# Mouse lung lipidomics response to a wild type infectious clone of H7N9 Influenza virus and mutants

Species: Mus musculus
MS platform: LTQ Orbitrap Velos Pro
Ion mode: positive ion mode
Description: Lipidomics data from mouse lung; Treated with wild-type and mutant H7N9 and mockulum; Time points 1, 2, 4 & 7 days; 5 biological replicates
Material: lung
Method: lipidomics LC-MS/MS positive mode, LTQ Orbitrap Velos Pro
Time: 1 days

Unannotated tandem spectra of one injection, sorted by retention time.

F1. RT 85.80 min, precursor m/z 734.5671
> 184.0225   999
> 674.5980   66
> 676.6752   30
> 716.6028   133
> 717.6847   68

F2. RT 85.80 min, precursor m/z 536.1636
> 100.1120   53
> 147.0655   69
> 149.0447   682
> 167.0551   143
> 221.0838   127
> 223.0632   76
> 225.0425   93
> 239.0945   53
> 281.0509   843
> 299.0615   999
> 326.9656   88
> 341.0180   87
> 344.9759   347
> 355.0707   31
> 359.0280   141
> 415.0366   174
> 417.8578   47

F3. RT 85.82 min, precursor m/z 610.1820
> 149.0446   164
> 221.0837   283
> 225.0434   31
> 239.0945   127
> 266.9985   51
> 281.0507   152
> 283.2630   112
> 285.0093   310
> 299.0614   172
> 344.9758   47
> 355.0693   999
> 400.9842   122
> 415.0366   103
> 418.9946   56

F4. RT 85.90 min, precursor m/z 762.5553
> 100.1121   999
> 184.0731   517
> 495.2651   88
> 551.3278   151
> 607.3904   114

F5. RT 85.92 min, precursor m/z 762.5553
> 184.0474   96
> 607.4183   79
> 663.5240   999
> 744.6255   104

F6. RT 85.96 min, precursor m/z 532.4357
> 237.2723   39
> 311.3278   35
> 327.2798   42
> 350.2919   35
> 370.2703   30
> 400.3116   32
> 403.2106   50
> 417.3344   34
> 433.2751   350
> 445.3856   49
> 456.2402   49
> 458.2547   54
> 472.1779   164
> 473.3896   73
> 474.4701   71
> 475.3820   87
> 476.4379   48
> 487.0807   91
> 488.2942   46
> 489.3683   53
> 491.5225   31
> 496.2318   36
> 497.3892   78
> 498.3981   40
> 513.5864   46
> 514.3938   556
> 515.3695   999

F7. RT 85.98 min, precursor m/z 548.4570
> 305.1974   112
> 385.3641   81
> 417.3146   120
> 418.3692   134
> 436.3985   81
> 447.4035   94
> 448.4491   168
> 449.3845   310
> 459.6564   67
> 460.4778   174
> 461.4937   78
> 474.4336   69
> 475.3702   120
> 486.4063   82
> 487.5679   101
> 488.5517   307
> 489.4862   159
> 490.5384   263
> 491.4862   92
> 492.4380   69
> 493.3188   84
> 505.2957   66
> 506.2973   130
> 512.3143   168
> 513.3324   235
> 530.3955   999
> 531.4846   784
> 539.7070   89

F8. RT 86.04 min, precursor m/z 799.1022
> 184.0601   201
> 411.2393   110
> 429.0373   114
> 523.6021   119
> 525.5168   104
> 529.5631   89
> 552.6451   91
> 563.2919   102
> 593.4701   157
> 594.6018   170
> 604.9420   282
> 611.4786   100
> 657.7266   125
> 669.3721   139
> 699.7104   90
> 710.5841   181
> 711.8171   175
> 725.6141   150
> 738.6707   103
> 739.5905   968
> 740.6176   304
> 741.6125   213
> 754.7736   88
> 755.6890   320
> 756.6726   148
> 763.6301   129
> 780.7843   725
> 781.8245   999

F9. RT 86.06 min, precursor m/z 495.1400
> 259.0570   999
> 259.9336   35
> 435.4162   44
> 439.2466   253
> 476.5155   30
> 477.4240   87

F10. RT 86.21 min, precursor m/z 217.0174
> 111.1057   168
> 112.0962   31
> 113.9439   82
> 115.1363   80
> 121.0621   40
> 129.0606   114
> 132.1140   31
> 133.0635   56
> 143.0914   75
> 154.9857   418
> 156.1638   125
> 157.0697   999
> 157.9947   310
> 159.0763   111
> 160.0731   63
> 161.1275   97
> 171.1230   157
> 173.0945   460
> 175.1956   205
> 176.0215   364
> 185.1500   67
> 188.2072   44
> 189.0588   145
> 199.0904   899
> 200.1296   122

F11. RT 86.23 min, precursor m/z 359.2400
> 121.1345   51
> 123.0409   101
> 137.0237   143
> 211.0812   206
> 219.0896   58
> 229.0147   63
> 231.2329   58
> 233.1866   59
> 237.1835   62
> 255.0524   95
> 257.1418   89
> 259.2946   49
> 271.1844   279
> 273.0538   49
> 275.1671   55
> 277.2707   59
> 283.2448   65
> 285.1097   265
> 299.1321   508
> 301.1045   118
> 303.2133   173
> 313.2812   174
> 314.2188   152
> 315.1273   96
> 317.1409   193
> 323.2103   193
> 341.2247   999
> 342.1638   444

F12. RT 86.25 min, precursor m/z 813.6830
> 184.0292   999
> 619.0838   54
> 628.5754   188
> 631.0093   66
> 639.1852   34
> 651.4081   64
> 667.4200   34
> 673.5333   58
> 683.5726   38
> 713.7115   39
> 725.7316   62
> 728.7083   32
> 739.7626   56
> 751.6843   31
> 753.7548   101
> 754.8501   109
> 755.8140   63
> 770.4308   42
> 777.8726   31
> 795.6840   650
> 796.7994   76

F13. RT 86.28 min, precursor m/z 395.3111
> 109.0137   101
> 111.1462   37
> 123.0318   85
> 125.0728   63
> 137.0575   72
> 151.0870   102
> 164.9958   67
> 179.1274   57
> 191.1017   51
> 193.1568   88
> 209.0466   44
> 235.1516   57
> 251.2023   45
> 263.1870   42
> 295.2425   50
> 307.1444   57
> 319.0670   53
> 321.2595   54
> 335.2460   270
> 336.3270   40
> 337.1733   55
> 338.3003   39
> 349.3295   88
> 351.2150   38
> 353.1333   38
> 359.2428   201
> 377.2900   999
> 378.2239   123

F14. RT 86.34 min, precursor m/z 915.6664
> 469.3568   999
> 855.9143   47
> 897.1575   49
> 897.8849   110
> 898.8243   31

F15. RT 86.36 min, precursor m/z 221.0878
> 102.9524   22
> 104.9680   53
> 116.9680   38
> 118.9836   504
> 132.9992   34
> 160.9265   20
> 161.0304   370
> 179.0410   114
> 221.0876   999

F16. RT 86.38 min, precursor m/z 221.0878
> 109.0903   36
> 113.1019   46
> 118.9974   30
> 123.1251   39
> 125.1590   52
> 133.0747   55
> 147.1876   62
> 151.0993   46
> 161.0774   302
> 163.1572   117
> 165.0496   85
> 175.1383   72
> 177.2182   60
> 179.0882   184
> 180.0743   42
> 193.1544   85
> 203.1589   999
> 204.0301   59

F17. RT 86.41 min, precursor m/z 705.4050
> 96.9241   36
> 100.1122   52
> 119.9637   38
> 123.0414   92
> 181.0837   103
> 184.0732   343
> 197.0777   51
> 207.8959   41
> 253.1417   47
> 255.1235   50
> 259.0644   999
> 267.8987   41
> 327.0750   74
> 453.2166   102
> 455.1532   45
> 469.3289   225
> 504.2152   42
> 537.8812   43
> 579.3590   135
> 614.6452   42

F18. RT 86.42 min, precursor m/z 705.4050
> 258.9947   598
> 469.3127   999
> 575.4109   35
> 579.3699   87
> 617.4722   56
> 631.3627   46
> 645.4833   93
> 647.3071   39
> 669.5043   36
> 687.6663   195
> 688.5665   31

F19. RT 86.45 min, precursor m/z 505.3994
> 123.0388   72
> 221.0109   78
> 265.1385   76
> 281.1438   63
> 282.1564   70
> 283.1265   72
> 299.2291   70
> 311.2527   102
> 315.2902   83
> 321.2928   79
> 342.9733   79
> 347.3136   135
> 389.3683   144
> 391.2275   62
> 405.4238   98
> 417.3911   161
> 419.7528   74
> 429.2662   119
> 431.3181   139
> 443.4968   106
> 445.2174   360
> 446.4394   88
> 447.1713   347
> 463.3452   71
> 486.8005   272
> 487.5264   999
> 488.3155   357
> 497.1055   189

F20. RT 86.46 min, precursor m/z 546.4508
> 446.3928   58
> 447.3240   999
> 461.2417   39
> 488.2696   49
> 511.3764   44
> 528.4681   165
> 529.4357   366

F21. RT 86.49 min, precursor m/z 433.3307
> 98.9842   999
> 149.0232   407
> 208.9527   131
> 210.9496   177

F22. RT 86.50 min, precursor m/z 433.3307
> 85.0891   336
> 99.0864   137
> 127.0546   585
> 141.0805   680
> 148.9265   133
> 209.0001   40
> 210.8914   64
> 239.1045   34
> 275.0592   888
> 289.1118   999
> 293.1431   276
> 307.1406   252
> 318.9551   74
> 320.8745   588
> 321.9244   33
> 322.8944   473
> 345.2933   41
> 373.2752   55
> 375.4164   46
> 414.4114   30
> 415.3668   198
> 416.2164   48

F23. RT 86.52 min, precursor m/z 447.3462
> 85.1059   164
> 99.1100   148
> 141.0701   721
> 148.9685   39
> 289.0731   999
> 307.1249   305

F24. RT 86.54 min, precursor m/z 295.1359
> 123.0513   55
> 136.9901   43
> 149.0563   58
> 159.0838   35
> 177.1784   51
> 191.2053   33
> 193.0428   38
> 195.0865   39
> 207.0871   71
> 221.1351   50
> 225.1709   36
> 235.0526   146
> 236.9967   999
> 249.2413   44
> 251.2124   42
> 252.9940   41
> 259.1074   80
> 263.1815   49
> 267.1990   41
> 277.1612   729
> 278.2205   56

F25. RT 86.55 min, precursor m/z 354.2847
> 103.0337   999
> 175.0440   675
> 336.3734   76
> 337.2068   309

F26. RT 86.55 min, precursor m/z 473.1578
> 103.0753   114
> 109.1011   34
> 116.9679   338
> 123.0416   73
> 134.9784   33
> 181.0859   40
> 195.0356   999
> 209.0783   64
> 237.0829   127
> 255.1198   51
> 267.1193   88
> 296.9426   76
> 305.0917   58
> 319.1102   31
> 341.1572   37
> 361.1557   117
> 417.2174   65

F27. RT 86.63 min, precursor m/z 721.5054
> 267.2712   62
> 389.4194   66
> 409.4687   94
> 423.3115   86
> 459.3882   63
> 469.3513   101
> 475.4464   75
> 485.3477   121
> 489.4807   72
> 517.4070   134
> 531.4205   81
> 535.4877   67
> 547.4474   80
> 559.4556   85
> 561.5149   91
> 573.6193   80
> 575.4724   68
> 591.4081   210
> 595.4269   105
> 631.4336   67
> 633.4761   88
> 647.4972   190
> 661.5156   775
> 663.0844   74
> 663.8777   113
> 685.7881   88
> 703.5588   999
> 704.7374   100

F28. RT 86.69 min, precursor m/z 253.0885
> 150.9913   31
> 165.1414   34
> 168.9675   72
> 179.0804   58
> 193.0186   148
> 195.0627   227
> 207.1932   81
> 210.1579   51
> 210.9736   999
> 217.1644   114
> 235.0990   622

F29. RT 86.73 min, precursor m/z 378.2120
> 97.1101   163
> 99.1019   129
> 100.1241   153
> 109.1396   53
> 113.1151   97
> 115.0757   138
> 141.0708   65
> 142.0660   70
> 155.1229   56
> 191.1938   50
> 248.1958   118
> 278.2828   56
> 289.2914   95
> 291.1791   47
> 315.1464   85
> 318.2155   254
> 319.3323   126
> 320.2496   76
> 321.2600   82
> 332.3485   89
> 334.2602   62
> 335.2866   86
> 336.1893   115
> 343.3087   152
> 359.2741   182
> 360.3224   999
> 361.2450   579
> 362.0968   48

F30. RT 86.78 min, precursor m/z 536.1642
> 100.1121   51
> 147.0654   51
> 149.0447   607
> 167.0551   124
> 221.0840   128
> 223.0630   109
> 225.0424   38
> 239.0945   67
> 281.0509   818
> 299.0615   999
> 326.9653   75
> 341.0174   113
> 344.9759   257
> 359.0282   149
> 415.0362   411
> 417.8557   48
> 476.8697   43

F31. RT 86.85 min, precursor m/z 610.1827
> 149.0447   154
> 167.0553   35
> 221.0840   266
> 239.0946   115
> 266.9989   51
> 281.0511   144
> 283.2630   92
> 285.0093   284
> 299.0616   183
> 344.9763   44
> 355.0694   999
> 400.9843   113
> 415.0361   91
> 418.9943   54

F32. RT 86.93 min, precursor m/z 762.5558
> 100.1121   999
> 184.0730   543
> 495.2649   76
> 551.3270   149
> 607.3911   105

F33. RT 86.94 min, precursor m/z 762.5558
> 183.9812   108
> 607.3660   73
> 663.4666   999
> 702.6002   34
> 744.6804   104

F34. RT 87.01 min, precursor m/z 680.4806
> 311.3096   47
> 487.1984   51
> 518.5015   47
> 545.4514   44
> 552.5420   41
> 581.4243   37
> 595.2863   46
> 603.5084   55
> 606.6158   58
> 608.5044   39
> 617.4299   39
> 620.3376   138
> 621.3547   56
> 622.4761   81
> 623.4580   55
> 624.5393   260
> 626.9453   66
> 638.3301   32
> 644.4695   45
> 645.3614   143
> 661.8906   125
> 662.5352   999
> 663.4545   280

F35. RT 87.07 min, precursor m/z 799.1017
> 311.3516   84
> 410.9847   145
> 511.4397   86
> 525.5622   160
> 553.5438   95
> 583.5588   90
> 605.0604   176
> 613.5544   83
> 637.5420   88
> 667.4812   97
> 669.4889   133
> 681.6124   123
> 699.6844   83
> 710.6604   87
> 711.6771   145
> 725.5771   91
> 736.9406   99
> 737.8306   216
> 738.8641   237
> 739.6516   539
> 740.5234   267
> 741.6096   177
> 755.4509   256
> 756.7444   123
> 762.7593   88
> 763.7131   82
> 780.7764   608
> 781.8014   999

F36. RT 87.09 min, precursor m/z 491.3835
> 123.0892   35
> 192.9756   50
> 255.1478   40
> 323.3342   35
> 329.2737   77
> 333.1008   61
> 343.1790   42
> 349.1876   36
> 359.3180   60
> 361.2463   41
> 371.3455   42
> 373.2165   50
> 375.3665   39
> 377.3387   45
> 392.3443   50
> 403.3199   210
> 417.3669   135
> 419.3403   54
> 429.4117   54
> 431.4607   381
> 433.3943   136
> 435.3172   108
> 449.1117   51
> 450.0671   59
> 455.4359   160
> 473.3949   999
> 474.3128   141
> 483.0617   138

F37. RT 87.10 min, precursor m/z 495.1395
> 259.0645   999
> 383.1404   46
> 439.2022   162

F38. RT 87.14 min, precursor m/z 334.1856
> 97.0613   396
> 99.0731   176
> 109.0788   219
> 111.1092   212
> 113.0675   304
> 115.0632   240
> 123.1102   164
> 139.0492   157
> 149.0905   244
> 153.1313   94
> 155.0933   100
> 167.0080   204
> 169.0617   198
> 171.1831   453
> 179.2257   78
> 195.1464   79
> 235.1509   86
> 247.1394   80
> 257.1886   90
> 267.1868   181
> 271.3348   121
> 274.1567   240
> 276.1844   109
> 289.0353   188
> 290.2328   102
> 299.1424   259
> 316.3717   607
> 317.1585   999

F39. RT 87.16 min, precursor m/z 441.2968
> 123.0476   93
> 129.0293   88
> 185.1169   92
> 197.1635   99
> 235.1725   84
> 237.1336   93
> 251.1872   116
> 253.1620   123
> 259.1064   98
> 267.0315   144
> 269.2026   291
> 283.1832   230
> 293.3021   139
> 295.2764   108
> 301.3246   80
> 309.1913   215
> 311.2486   266
> 315.2109   259
> 353.3406   127
> 367.2593   160
> 381.3427   361
> 382.4514   91
> 383.2945   220
> 384.3297   99
> 395.2484   121
> 405.3980   115
> 423.3367   999
> 424.4193   287

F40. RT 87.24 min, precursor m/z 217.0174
> 107.1202   33
> 109.0828   114
> 111.1389   74
> 114.0425   89
> 121.0831   128
> 123.1320   86
> 129.0330   37
> 133.0396   93
> 140.1034   55
> 144.9483   39
> 155.0254   317
> 157.1369   999
> 157.9922   313
> 158.9899   133
> 160.1610   88
> 161.0610   214
> 171.1752   69
> 172.9948   688
> 173.8425   119
> 175.0586   190
> 176.0251   408
> 181.1891   57
> 182.8932   106
> 185.0970   111
> 189.1190   362
> 199.1741   832
> 200.0873   325

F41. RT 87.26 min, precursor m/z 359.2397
> 123.1194   132
> 137.0354   167
> 149.0123   83
> 197.0398   236
> 211.0073   300
> 212.9998   95
> 219.0253   82
> 221.0774   77
> 229.1095   125
> 246.0351   69
> 247.1919   110
> 253.0711   73
> 255.1321   133
> 267.1372   69
> 269.1029   73
> 271.1476   242
> 285.1223   295
> 297.1506   89
> 299.1438   319
> 301.1704   157
> 313.2903   101
> 314.1942   108
> 315.2308   120
> 316.8963   267
> 318.2320   77
> 323.2461   126
> 341.2577   999
> 342.1166   429

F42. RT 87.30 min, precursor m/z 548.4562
> 305.2560   106
> 306.2079   182
> 320.1745   72
> 349.2867   87
> 409.0858   81
> 417.0319   120
> 418.0954   125
> 434.2835   86
> 435.2927   87
> 448.4008   84
> 449.4441   535
> 460.3966   82
> 463.3366   97
> 473.4044   90
> 474.7316   161
> 475.4565   166
> 486.4055   91
> 488.3626   229
> 489.2989   141
> 490.5389   199
> 492.4273   81
> 502.4276   82
> 505.2763   143
> 512.3933   207
> 513.3345   157
> 530.2916   999
> 531.3199   777
> 539.8144   128

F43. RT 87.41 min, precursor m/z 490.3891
> 195.0955   87
> 209.0992   45
> 284.1843   46
> 285.1792   54
> 296.1951   46
> 330.2857   65
> 350.3856   44
> 390.4026   55
> 391.3158   477
> 402.3853   54
> 403.3615   59
> 404.3813   47
> 405.1599   75
> 416.2786   65
> 430.3458   160
> 432.3924   199
> 435.4670   44
> 445.2865   115
> 446.3731   47
> 448.1613   58
> 449.4370   53
> 450.0557   95
> 454.2562   53
> 455.2046   141
> 472.4082   999
> 473.3133   380
> 474.3099   59
> 481.8508   76

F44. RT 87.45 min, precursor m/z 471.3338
> 123.0524   84
> 183.1930   98
> 195.1538   103
> 209.1389   197
> 237.1110   147
> 265.0837   84
> 267.1237   135
> 270.3346   189
> 271.2410   196
> 281.2115   179
> 283.1970   250
> 311.2298   95
> 323.2519   112
> 325.2684   91
> 329.2437   82
> 330.1147   176
> 331.2405   192
> 339.2491   209
> 341.1703   187
> 353.3415   143
> 383.2236   236
> 397.2918   319
> 411.2436   508
> 413.3712   385
> 435.2877   129
> 439.2755   123
> 453.3151   999
> 454.3625   341

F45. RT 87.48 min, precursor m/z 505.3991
> 205.1691   48
> 209.1412   70
> 269.2120   88
> 311.2328   82
> 335.2841   102
> 361.3624   90
> 365.3820   47
> 403.3236   60
> 405.3853   52
> 417.2624   99
> 419.2564   54
> 431.4666   76
> 443.4862   61
> 445.4138   306
> 447.1488   373
> 449.4871   124
> 459.6512   165
> 461.3701   100
> 464.0439   75
> 469.5302   115
> 470.2700   67
> 471.4581   100
> 475.2552   60
> 478.4889   53
> 487.4565   999
> 488.3962   244
> 489.2059   58
> 496.6872   214

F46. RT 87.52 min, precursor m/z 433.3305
> 98.9841   999
> 149.0230   389
> 208.9524   116
> 210.9498   178

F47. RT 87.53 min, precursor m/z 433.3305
> 99.1204   190
> 127.0613   578
> 141.1096   711
> 149.0061   232
> 208.9846   49
> 210.9609   63
> 239.0827   31
> 275.1091   984
> 289.0992   999
> 293.1425   259
> 307.1882   254
> 319.0258   68
> 320.9424   679
> 321.9417   41
> 322.9612   490
> 373.2481   53
> 375.3149   52
> 415.3627   287
> 416.3317   78

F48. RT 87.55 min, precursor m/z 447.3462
> 85.1209   170
> 99.1043   133
> 141.0653   652
> 148.9720   47
> 289.1214   999
> 307.1925   280

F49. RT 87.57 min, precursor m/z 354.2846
> 103.0563   999
> 175.0882   652
> 336.3913   68
> 337.2392   288

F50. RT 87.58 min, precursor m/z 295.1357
> 123.0578   66
> 137.0870   40
> 149.0857   73
> 177.1848   57
> 181.1474   37
> 207.1370   68
> 221.2213   46
> 233.2135   33
> 235.0847   143
> 237.0743   999
> 237.9112   46
> 239.2053   34
> 249.2886   75
> 253.1916   66
> 259.1983   82
> 267.1946   38
> 277.1765   564
> 278.2078   101

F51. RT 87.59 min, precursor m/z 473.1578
> 100.1122   38
> 103.0755   177
> 116.9680   430
> 123.0414   97
> 134.9787   46
> 167.1535   30
> 181.0826   54
> 193.0819   40
> 195.0357   999
> 209.0788   70
> 211.0953   31
> 237.0817   127
> 255.1197   92
> 267.1200   125
> 281.1375   48
> 296.9423   75
> 305.0951   61
> 325.1608   52
> 341.1565   55
> 361.1572   136
> 417.2189   55
